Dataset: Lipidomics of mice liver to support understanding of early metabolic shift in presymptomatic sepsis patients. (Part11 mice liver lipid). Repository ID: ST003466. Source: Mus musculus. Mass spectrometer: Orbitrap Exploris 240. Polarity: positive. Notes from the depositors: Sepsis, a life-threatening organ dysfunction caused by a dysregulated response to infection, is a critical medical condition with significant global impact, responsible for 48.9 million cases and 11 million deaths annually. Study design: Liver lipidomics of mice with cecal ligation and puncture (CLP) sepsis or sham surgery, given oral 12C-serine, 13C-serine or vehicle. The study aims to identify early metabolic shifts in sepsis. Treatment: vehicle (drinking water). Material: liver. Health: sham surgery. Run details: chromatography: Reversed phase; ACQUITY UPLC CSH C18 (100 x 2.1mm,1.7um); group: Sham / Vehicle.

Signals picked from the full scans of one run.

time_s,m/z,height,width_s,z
489,1482.054,2.2e6,7,1
489,808.585,3.1e7,11,1
489,810.599,1.5e7,9,1
489,880.261,4.6e6,9,1
490,716.522,9.4e7,8,1
490,746.569,1.2e7,9,1
490,1432.038,2.5e6,6,1
491,784.585,1.6e8,9,1
491,806.567,1.3e7,10,1
491,738.505,4.7e6,9,1
492,766.575,8.6e6,7,1
492,822.540,2.5e6,9,1
494,748.528,5.2e6,9,1
505,796.585,2.4e7,9,1
505,778.538,4.5e6,9,1
505,742.538,3.9e7,9,1
505,772.585,1.1e7,9,1
505,764.520,3.3e6,9,1
507,810.600,1.0e7,11,1
518,768.590,3.6e6,11,1
520,834.601,4.0e6,10,1
520,766.538,3.5e6,16,1
526,772.585,1.8e7,11,1
528,794.606,4.5e6,15,1
537,724.527,8.6e6,9,1
537,810.601,1.2e7,9,1
538,731.606,4.7e6,9,1
539,744.590,2.9e6,10,1
540,856.582,2.5e7,9,1
540,872.556,6.5e6,9,1
540,834.600,4.2e8,9,1
542,202.078,3.4e6,10,-
543,754.538,6.2e6,9,1
544,756.550,4.8e6,9,1
544,750.543,2.7e6,13,1
546,860.616,6.3e6,10,1
546,734.569,8.0e7,10,1
560,810.600,1.1e7,11,1
563,687.496,2.5e6,14,1
563,850.556,2.2e6,13,-
564,783.570,1.8e7,12,-
564,703.469,2.3e6,14,1
564,682.541,7.1e6,10,1
565,202.078,6.0e6,10,-
565,771.576,3.1e6,7,2
565,760.585,8.3e8,10,1
565,782.567,3.9e7,12,-
565,798.541,9.1e6,11,1
566,784.574,5.1e6,12,-
566,761.496,2.4e6,11,1
566,730.539,2.3e6,9,1
567,783.068,2.8e6,9,1
568,844.536,2.5e6,13,-
569,818.279,2.9e7,9,1
569,806.569,2.4e6,3,1
569,759.575,2.3e6,4,-
571,610.185,3.7e6,9,1
575,560.502,6.2e6,7,1
577,538.519,1.1e7,10,1
577,520.509,7.1e6,9,1
580,832.582,3.1e7,14,-
580,848.556,8.6e6,14,1
581,814.535,5.3e6,13,1
581,203.086,2.9e6,8,-
582,810.600,1.2e9,10,1
582,792.554,2.3e8,9,1
582,786.601,1.1e8,11,1
582,202.078,1.2e7,8,1
583,822.090,2.8e6,7,1
584,833.585,1.7e7,14,-
586,789.610,2.8e6,12,-
587,808.583,3.4e6,16,1
587,818.568,2.9e6,9,1
588,836.616,3.0e7,10,1
588,894.186,8.1e6,9,1
588,834.219,4.1e6,9,1
604,786.524,6.0e6,8,1
604,768.554,4.1e6,10,1
605,202.078,5.6e6,10,1
605,805.575,2.5e6,8,2
605,870.552,2.5e6,14,1
605,818.608,2.3e6,10,1
606,797.591,2.5e6,8,2
606,786.600,8.9e8,10,1
606,824.556,9.5e6,11,1
606,809.084,3.1e6,9,1
606,876.570,2.3e6,13,1
607,808.582,3.8e7,12,1
607,719.541,2.4e6,13,-
607,984.234,2.3e6,10,1
609,718.538,5.5e6,12,-
611,812.615,1.6e7,13,1
611,658.540,4.0e6,11,1
613,679.470,2.8e6,11,-
614,663.496,2.8e6,12,1
623,862.251,3.0e6,9,1
623,774.253,6.5e6,10,1
625,848.616,1.1e7,9,1
625,834.220,2.1e7,9,1
625,792.542,2.3e6,12,-
626,768.645,3.1e6,9,-
626,768.627,2.6e6,9,1
627,1055.351,7.0e6,11,-
627,1054.351,6.2e6,12,-
627,608.525,3.1e6,10,1
628,768.553,4.5e8,10,1
628,774.601,3.6e6,10,1
628,841.644,3.0e6,10,-
629,998.289,1.5e8,10,1
629,790.535,1.3e7,12,1
629,1056.351,6.5e6,12,1
629,806.507,4.5e6,11,1
629,664.457,3.4e7,10,1
629,738.549,1.6e7,10,-
629,1026.320,7.0e6,14,1
629,764.575,5.7e6,10,-
629,706.496,5.4e6,10,1
629,744.553,4.1e6,12,-
630,202.078,6.7e6,10,1
631,736.543,1.1e8,10,1
631,663.454,7.3e7,10,-
631,680.480,5.0e7,10,1
631,810.601,1.6e7,3,1
631,760.585,9.9e6,3,1
631,758.570,6.6e6,3,1
631,806.569,3.9e6,3,1
631,1398.989,3.7e6,8,1
631,782.567,3.3e6,3,1
631,750.558,3.3e6,10,-
631,1342.927,3.1e6,7,1
631,765.577,2.9e6,10,-
631,739.552,2.8e6,10,-
632,708.511,4.0e7,11,1
632,722.527,1.8e7,11,1
632,794.569,8.0e6,11,-
633,702.413,2.5e6,10,-
634,685.436,7.7e6,9,1
634,710.518,4.6e6,11,1
634,795.573,4.2e6,11,1
634,701.410,5.5e6,9,-
651,639.496,2.0e7,9,1
651,634.541,1.8e7,9,1
651,655.470,1.4e7,10,1
651,676.588,3.7e6,9,1
652,662.572,8.6e6,8,1
653,836.616,3.9e6,11,1
654,744.554,3.6e7,10,1
654,812.616,2.7e7,11,1
654,774.601,4.5e6,12,1
654,766.536,2.4e6,12,1
673,824.616,3.6e6,14,1
682,836.219,2.7e6,11,1
684,834.220,4.0e6,11,1
693,658.541,4.4e6,11,1
693,663.496,3.2e6,11,1
693,679.470,2.2e6,11,1
699,800.616,5.3e6,14,1
728,762.601,2.6e6,15,1
734,684.203,3.7e6,11,1
748,811.669,2.5e6,14,-
750,634.541,3.7e6,11,1
750,639.496,3.2e6,10,-
750,788.616,2.0e7,16,1
750,892.298,1.6e7,11,1
750,655.470,2.2e6,10,-
786,610.540,3.3e7,5,1
786,615.496,2.6e7,6,1
786,631.470,9.9e6,6,1
786,652.588,4.5e6,5,1
786,1208.002,3.2e6,5,1
787,638.572,8.2e6,5,1
788,774.253,5.4e6,5,1
791,1100.338,1.3e7,5,1
791,202.078,1.2e7,5,1
791,1072.308,2.9e8,4,1
791,1128.370,2.1e7,4,1
791,814.632,1.0e7,6,1
791,1114.352,5.6e6,5,1
791,746.570,3.3e6,6,1
791,203.086,2.5e6,4,-
792,285.221,2.7e6,5,1
793,636.556,6.6e7,4,1
793,641.512,3.6e7,5,1
793,657.486,1.4e7,5,1
793,678.603,7.0e6,5,1
793,984.236,6.4e6,5,1
793,1260.034,4.7e6,4,1
793,1040.299,3.8e6,4,1
793,614.551,2.6e6,5,1
793,664.588,1.2e7,5,1
793,848.272,1.1e7,4,1
795,799.669,4.3e6,5,1
796,796.585,4.8e6,5,1
797,773.654,3.7e6,5,1
803,1044.204,2.5e6,6,1
809,984.237,8.4e6,4,1
809,1040.299,3.2e6,4,1
809,1012.267,2.6e6,4,1
811,548.504,2.5e6,6,1
812,924.270,6.5e6,4,1
812,691.527,5.1e6,5,1
812,707.501,2.8e6,5,-
812,708.510,2.7e6,7,-
813,686.572,5.1e6,4,1
814,966.317,5.6e7,3,1
814,1023.380,2.4e6,3,1
814,1022.379,2.2e6,3,-
815,983.258,4.0e6,3,-
815,982.258,3.9e6,4,-
816,813.684,1.5e8,5,1
816,835.666,2.9e7,5,1
816,851.640,4.2e6,3,1
817,1146.326,2.4e8,3,1
817,1203.389,2.5e7,3,1
817,1202.389,2.0e7,3,-
817,202.078,1.1e7,4,1
817,1174.356,9.5e6,3,1
817,1188.368,5.1e6,3,1
817,800.653,2.8e6,5,1
817,203.086,2.5e6,4,-
817,787.668,1.0e8,5,1
817,809.650,1.9e7,4,1
818,924.269,3.4e6,4,1
819,758.222,1.1e7,3,1
819,816.647,4.8e6,5,1
819,591.496,1.3e7,4,1
819,607.470,5.3e6,3,1
819,1160.002,5.1e6,3,1
819,586.541,3.6e6,4,1
819,551.503,3.2e6,4,1
819,1134.253,2.2e6,9,1
822,617.512,1.8e7,4,1
822,612.556,1.7e7,4,1
822,633.486,6.7e6,5,1
822,1212.034,3.6e6,3,1
822,640.585,3.1e6,7,1
822,654.603,2.7e6,4,1
823,662.572,2.7e7,4,1
824,667.527,2.4e7,4,1
824,922.290,8.9e6,3,1
824,683.501,8.2e6,4,1
824,690.603,7.5e6,3,1
824,704.619,3.9e6,4,1
825,663.454,2.7e6,63,1
826,638.572,1.7e7,4,1
826,643.527,1.4e7,4,1
826,925.272,5.5e6,3,1
826,659.501,5.4e6,5,1
826,666.603,2.7e6,4,1
828,620.598,5.0e6,5,1
828,642.580,4.3e6,4,1
829,594.582,3.7e6,4,1
829,616.564,3.0e6,4,1
830,1237.179,3.6e6,7,1
830,1177.210,3.6e6,5,1
830,1176.210,3.0e6,5,-
830,1236.177,2.8e6,7,-
830,1292.239,2.5e6,4,1
832,664.588,4.4e6,4,1
832,669.543,3.6e6,4,1
832,1026.193,5.4e6,3,1
833,719.702,4.0e6,3,1
834,646.613,1.2e7,4,1
834,668.595,9.5e6,4,1
834,628.603,3.3e6,4,1
835,642.580,4.9e6,4,1
835,620.598,4.7e6,5,1
836,1220.345,1.7e8,3,1
836,1277.408,1.9e7,3,1
836,1276.408,1.5e7,3,-
836,1262.384,3.4e6,3,1
836,1074.287,2.2e6,4,1
836,801.684,1.4e7,5,1
836,736.543,1.2e7,63,1
836,1249.376,6.9e6,3,1
836,202.078,6.2e6,3,1
836,1248.374,5.0e6,3,-
838,269.226,2.2e6,5,1
838,1040.336,3.9e7,4,1
838,1096.398,2.4e6,3,1
839,1056.276,2.6e6,3,1
842,1176.210,8.0e6,4,1
842,1232.272,2.5e6,4,1
846,1116.243,5.8e6,3,1
846,634.613,4.4e6,4,1
846,656.595,4.0e6,4,1
847,996.309,4.7e6,3,1
849,1176.210,4.5e6,4,1
850,832.240,3.5e6,4,1
851,966.226,2.9e6,3,1
852,1294.364,1.0e8,3,1
852,1322.394,4.0e6,3,1
852,1336.399,2.6e6,5,1
852,634.613,2.4e6,5,1
853,1350.426,9.9e6,4,1
853,202.078,3.6e6,5,1
853,815.700,2.2e7,5,1
853,837.682,3.5e6,5,1
855,635.501,6.8e6,5,1
855,619.527,2.2e7,4,1
855,614.572,1.0e7,4,1
855,1216.065,9.1e6,3,1
855,579.535,5.8e6,4,1
855,656.620,2.3e6,4,1
856,647.459,2.9e6,5,1
858,1114.354,2.5e7,3,1
858,1171.418,2.4e6,3,1
859,744.592,1.6e7,5,1
859,749.548,9.3e6,4,1
859,772.624,4.6e6,5,1
859,765.522,3.8e6,4,1
859,786.640,3.4e6,5,1
859,727.566,2.7e6,5,1
860,800.655,4.1e6,5,1
862,648.629,6.4e7,4,1
862,670.611,3.7e7,5,1
862,721.718,2.3e7,5,1
862,630.618,1.7e7,4,1
862,686.585,5.5e6,5,1
862,1318.232,4.4e6,3,1
862,707.703,4.3e6,4,1
864,622.613,1.7e7,4,1
864,644.595,1.1e7,4,1
864,695.702,6.6e6,4,1
864,604.603,5.4e6,4,1
867,1368.383,6.0e7,4,1
867,1424.445,6.7e6,4,1
867,1071.329,3.0e6,4,1
867,1396.410,2.8e6,4,1
867,1070.328,2.7e6,4,-
874,269.226,5.3e7,4,1
875,1188.373,1.5e7,3,1
875,1244.436,2.3e6,3,1
880,658.611,5.3e6,4,1
880,636.629,5.3e6,4,1
880,1442.402,3.3e7,3,1
885,642.603,5.0e6,4,1
886,647.559,1.0e7,4,1
886,663.533,3.5e6,4,1
891,1262.393,9.8e6,4,1
893,650.645,7.4e6,5,1
893,672.627,6.6e6,5,1
893,723.734,2.4e6,5,1
896,772.685,1.5e7,21,1
896,699.596,1.3e7,7,1
896,721.578,8.9e6,8,1
896,744.654,3.0e6,6,1
898,812.655,2.5e6,4,1
904,1336.411,6.7e6,3,1
905,812.655,4.1e7,4,1
905,817.610,1.7e7,4,1
905,868.717,1.2e7,4,1
905,840.686,8.9e6,4,1
905,854.702,7.2e6,4,1
905,833.584,7.1e6,4,1
905,795.629,4.1e6,4,1
913,1467.006,1.2e7,4,1
913,758.670,2.5e6,7,1
913,1471.960,2.4e6,5,1
917,1410.430,4.2e6,3,1
927,1469.022,2.7e6,5,1
931,918.755,5.1e6,11,1
931,923.710,3.1e6,9,1
931,939.684,2.3e6,9,1
933,968.770,3.2e6,4,1
935,868.739,4.5e6,5,1
935,873.694,2.3e6,5,1
937,915.683,3.2e6,7,1
937,894.754,1.1e7,5,1
937,899.710,4.5e6,5,1
937,950.817,4.1e6,5,1
939,944.770,2.3e7,4,1
939,949.726,1.0e7,4,1
939,965.699,7.7e6,5,1
939,1000.833,7.3e6,4,1
939,972.801,4.6e6,4,1
939,986.817,4.3e6,4,1
941,968.770,2.4e6,4,1
947,925.726,8.1e6,5,1
947,976.832,6.3e6,5,1
947,941.699,5.9e6,5,1
947,948.800,4.0e6,5,1
947,962.817,3.0e6,5,1
947,818.723,2.3e6,8,1
947,920.770,1.8e7,5,1
949,849.694,3.0e6,6,1
949,844.739,7.6e6,6,1
949,944.770,5.4e6,5,1
949,900.799,3.6e6,7,1
949,970.785,2.9e6,5,1
949,949.725,2.4e6,4,1
951,891.684,4.3e6,6,1
951,875.710,8.4e6,6,1
951,912.801,3.9e6,7,1
952,870.754,2.2e7,8,1
952,989.783,3.1e6,3,2
953,924.801,1.7e7,4,1
953,917.699,1.0e7,5,1
953,202.078,3.5e6,7,1
953,896.770,7.7e7,4,1
